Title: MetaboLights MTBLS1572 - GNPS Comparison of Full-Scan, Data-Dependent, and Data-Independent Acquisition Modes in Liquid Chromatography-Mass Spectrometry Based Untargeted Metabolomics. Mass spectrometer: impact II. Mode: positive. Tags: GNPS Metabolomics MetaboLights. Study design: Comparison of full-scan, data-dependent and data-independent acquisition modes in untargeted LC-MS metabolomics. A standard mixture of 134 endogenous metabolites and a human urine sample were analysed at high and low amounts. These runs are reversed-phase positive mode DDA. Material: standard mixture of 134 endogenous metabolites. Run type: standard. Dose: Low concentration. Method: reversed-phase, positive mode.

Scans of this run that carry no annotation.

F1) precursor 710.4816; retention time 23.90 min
134.9821	999
575.5023	335
576.5085	158
595.4699	107
597.4891	367
598.4925	218
599.5043	111
707.4648	169
708.4673	220
710.4823	821

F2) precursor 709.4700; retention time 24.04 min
81.0693	54
95.0856	75
123.1169	54
134.9818	753
573.4907	56
575.5032	194
576.5045	82
577.5115	70
595.4714	73
597.4850	216
598.4897	89
599.5017	74
707.4626	288
709.4783	999

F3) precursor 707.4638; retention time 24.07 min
71.0858	71
81.0698	64
95.0855	113
123.1168	71
134.9821	614
169.0267	73
573.4893	59
575.5035	999
576.5072	854
577.5115	137
595.4691	86
597.4846	166
598.4897	96
707.4622	355

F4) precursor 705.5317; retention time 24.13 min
57.0699	48
67.0540	38
71.0858	39
81.0698	35
95.0856	67
109.1009	43
134.9818	173
169.0264	40
573.4879	111
574.4918	140
575.5033	999
576.5071	435
577.5122	103
597.4865	52

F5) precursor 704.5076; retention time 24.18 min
57.0700	40
67.0542	35
71.0858	38
81.0699	41
95.0858	77
109.1013	43
134.9824	76
169.0265	47
239.2375	52
573.4887	292
574.4927	146
575.5047	999
576.5078	350
577.5099	68

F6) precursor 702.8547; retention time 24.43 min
90.9768	377
158.9643	313
226.9518	999
227.9550	43
294.9390	45
362.9275	209
430.9145	579
431.9178	32
498.9019	143
566.8895	139
634.8762	49
702.8622	24

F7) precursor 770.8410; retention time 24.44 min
90.9769	259
158.9646	192
226.9518	999
227.9558	49
288.9232	26
294.9394	77
362.9276	239
363.9305	28
430.9141	233
431.9154	28
498.9013	227
566.8907	182
634.8758	159
702.8642	62

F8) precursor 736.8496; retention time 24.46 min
90.9768	469
158.9647	338
226.9516	999
227.9551	45
262.9245	84
288.9216	48
330.9106	45
362.9264	311
430.9148	283
498.9024	112
566.8889	110
602.8572	53
634.8811	71
702.8631	89

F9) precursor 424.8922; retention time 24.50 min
64.9772	50
90.9770	999
220.9356	187
226.9510	51
288.9218	498

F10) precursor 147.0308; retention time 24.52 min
60.9868	117
62.9292	646
62.9823	102
64.9273	623
80.9928	161
82.9879	99
99.0033	175
100.9992	157
106.0045	288
121.9663	493
123.9647	407
124.0155	999
133.9606	106
142.0262	111

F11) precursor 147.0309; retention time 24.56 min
60.9865	142
62.9290	271
62.9822	152
64.9273	234
64.9778	137
78.9974	110
80.9927	214
82.9886	124
99.0039	202
100.9990	213
106.0046	316
121.9665	145
123.9647	131
124.0151	999

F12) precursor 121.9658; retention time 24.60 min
55.9342	128
56.9650	346
57.9347	55
60.9869	59
62.9820	59
70.0127	214
72.9371	60
79.0181	578
80.9922	83
88.0234	999
90.9480	60
97.0285	526
99.9482	129
100.9992	81

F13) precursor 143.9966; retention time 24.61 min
60.9866	227
62.9292	791
62.9822	193
64.9273	228
64.9778	163
78.9972	179
80.9927	297
82.9889	190
90.9884	119
99.0036	329
100.9993	335
106.0050	350
121.9664	399
124.0153	999

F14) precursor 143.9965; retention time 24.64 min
56.9422	175
60.9864	288
62.9290	999
62.9821	228
64.9272	252
78.9970	265
80.9928	386
82.9881	197
99.0034	375
100.9991	316
106.0046	314
121.9666	392
122.0197	220
124.0153	986

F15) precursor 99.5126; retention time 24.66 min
56.9646	999
57.9348	147
59.0057	45
59.9299	102
61.0073	72
70.0131	207
72.9374	37
77.0167	31
79.0180	432
86.0214	31
87.0042	42
88.0233	622
97.0103	59
97.0286	318

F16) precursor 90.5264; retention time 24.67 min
54.9375	35
55.9345	370
57.9347	999
59.9302	428
60.9304	27
61.9277	66
71.0299	35
72.9371	190
74.9375	23
80.0346	38
84.0029	28
87.0043	103
88.0047	86
89.0021	37

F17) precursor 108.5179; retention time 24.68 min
55.9343	268
57.9347	999
72.9372	266
74.9979	56
77.9989	163
78.9992	142
87.0042	819
88.0044	654
90.9480	167
96.0096	336
97.0098	775
99.9483	307
101.9487	56
106.0154	290

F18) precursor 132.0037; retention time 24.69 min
57.9348	651
59.9302	321
78.9987	193
80.9930	127
88.0045	710
89.0024	304
97.0098	999
98.0077	428
106.0152	429
107.0132	170
115.9645	282
116.9723	295
117.9601	143
118.9674	132

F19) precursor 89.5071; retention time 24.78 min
53.9393	53
55.9344	999
57.9347	161
59.9304	45
72.9372	570
74.9984	35
77.9988	34
81.9374	62
87.0041	432

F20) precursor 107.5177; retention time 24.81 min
55.9343	347
70.9419	33
72.9372	343
77.9989	190
81.9377	43
86.0066	77
87.0042	999
90.9479	169
95.0121	32
96.0096	492
97.9530	33
99.9482	393
100.9435	39
105.0150	36

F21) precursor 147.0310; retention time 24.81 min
60.9867	227
62.9291	136
62.9823	190
64.9273	141
64.9778	142
78.9970	253
80.9929	370
82.9884	156
97.0078	125
99.0036	332
100.9993	255
106.0046	350
122.0197	185
124.0153	999

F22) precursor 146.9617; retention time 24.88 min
60.9866	241
62.9293	127
62.9820	212
64.9777	190
78.9971	231
80.9927	375
82.9887	153
97.0078	133
99.0037	300
100.9988	275
106.0044	329
122.0197	177
124.0153	999
142.0261	98

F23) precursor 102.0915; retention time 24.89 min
55.9346	126
56.9646	948
59.9307	93
70.0125	135
72.9371	115
77.0168	81
79.0176	396
88.0232	999
97.0283	415

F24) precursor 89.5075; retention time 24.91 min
53.9389	68
55.9344	999
57.9350	117
59.9302	70
72.9372	842
77.9984	57
81.9375	102
87.0042	429

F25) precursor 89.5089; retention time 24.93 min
53.9393	68
55.9344	999
57.9346	176
59.9302	57
70.9420	44
72.9373	678
77.9991	55
81.9374	59
84.0036	40
87.0045	455

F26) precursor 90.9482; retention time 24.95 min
55.9345	999
57.9351	122
59.9298	69
71.0292	54
72.9373	637
77.9988	43
80.0345	51
81.9375	85
87.0044	429
90.9481	378

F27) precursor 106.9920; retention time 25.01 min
55.9343	458
70.9422	55
72.9373	405
77.9993	176
81.9374	60
86.0066	170
87.0042	999
90.9480	257
95.0125	78
96.0097	798
97.9533	77
99.9481	435
100.9431	46
105.0151	66

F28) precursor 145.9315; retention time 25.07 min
60.9862	251
62.9820	210
64.9779	127
78.9966	177
80.9930	269
82.9884	122
90.9881	123
97.0078	107
99.0035	315
100.9991	257
104.0083	138
106.0046	408
122.0194	257
124.0151	999

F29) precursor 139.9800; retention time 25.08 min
54.9472	54
55.9342	268
56.9421	999
67.9351	177
72.9373	171
74.9524	41
90.9469	72
97.9689	155
99.9481	43
100.9434	31
113.9638	93
118.9428	69
131.9741	51
136.9540	59

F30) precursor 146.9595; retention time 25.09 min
60.9865	291
62.9822	225
64.9779	216
78.9971	210
80.9926	442
82.9885	172
90.9883	110
97.0079	160
99.0034	411
100.9990	301
106.0044	388
122.0189	184
124.0153	999
142.0260	132

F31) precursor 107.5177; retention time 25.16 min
55.9343	295
72.9370	290
77.9987	131
81.9372	46
82.9964	27
86.0064	80
87.0042	999
90.9476	180
95.0116	58
96.0094	594
97.9529	24
99.9482	365
100.9440	36
105.0149	56

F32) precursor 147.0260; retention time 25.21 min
60.9865	312
62.9819	215
64.9777	207
78.9969	251
80.9926	473
82.9884	215
88.9925	97
97.0080	172
99.0033	333
100.9992	286
104.0082	99
106.0043	408
122.0191	222
124.0152	999

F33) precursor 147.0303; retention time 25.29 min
60.9865	254
62.9823	181
64.9775	159
78.9972	263
80.9923	350
82.9881	194
97.0073	210
99.0038	391
100.9987	184
104.0084	127
106.0045	344
122.0193	223
124.0149	999
142.0260	130

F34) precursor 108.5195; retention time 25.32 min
55.9343	430
57.9347	76
72.9371	442
77.9988	138
81.9378	62
86.0068	74
87.0043	999
90.9479	229
95.0115	54
96.0097	805
99.9483	457
100.9450	41
105.0148	57
106.0147	51

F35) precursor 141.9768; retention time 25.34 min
55.9344	269
56.9422	999
67.9351	131
72.9376	143
74.9525	70
78.9969	52
84.9603	64
90.9479	103
97.9694	140
99.0031	73
104.0089	76
113.9636	112
118.9431	62
122.0192	93

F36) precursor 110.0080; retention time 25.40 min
55.9343	350
57.9354	47
70.9417	55
72.9373	328
77.9987	97
86.0067	72
87.0042	999
90.9478	171
95.0133	40
96.0094	636
97.0099	64
99.9483	343
100.9437	50
105.0147	78

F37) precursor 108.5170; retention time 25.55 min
55.9344	386
57.9352	46
72.9371	431
77.9990	127
81.9384	43
84.0034	39
86.0069	90
87.0042	999
90.9485	273
96.0096	766
97.0095	47
99.9481	435
105.0144	65
106.0154	44

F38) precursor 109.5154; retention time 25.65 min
55.9342	357
57.9347	73
59.9302	51
72.9373	382
77.9985	124
81.9373	45
86.0058	62
87.0042	999
90.9477	245
96.0096	643
97.0109	64
99.9482	415
105.0146	76

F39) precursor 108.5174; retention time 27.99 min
55.9344	425
57.9346	170
72.9372	372
77.9990	160
81.9379	63
84.0033	57
87.0040	999
88.0045	58
90.9478	222
95.0112	71
96.0093	713
97.0095	114
99.9481	457
106.0150	79

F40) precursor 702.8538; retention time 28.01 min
90.9768	419
158.9645	336
226.9515	999
227.9551	31
294.9386	43
362.9264	218
430.9140	458
431.9180	30
498.9014	135
566.8884	157
634.8754	57
702.8613	41

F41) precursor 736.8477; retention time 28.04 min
90.9768	532
158.9643	347
226.9516	999
227.9543	38
294.9397	72
362.9269	356
363.9299	30
430.9140	373
431.9172	27
498.9003	107
566.8903	97
634.8757	65
702.8629	71

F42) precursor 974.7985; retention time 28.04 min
90.9769	450
158.9643	318
226.9517	999
294.9387	88
362.9271	337
430.9140	486
498.9011	174
566.8868	156
634.8741	113
702.8637	140
770.8459	97
838.8361	156
906.8267	101
940.8177	53

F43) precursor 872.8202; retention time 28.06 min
90.9767	464
158.9642	228
226.9517	999
294.9369	67
362.9263	268
430.9151	416
498.9008	207
566.8900	172
634.8746	90
702.8643	89
770.8508	69
838.8418	46
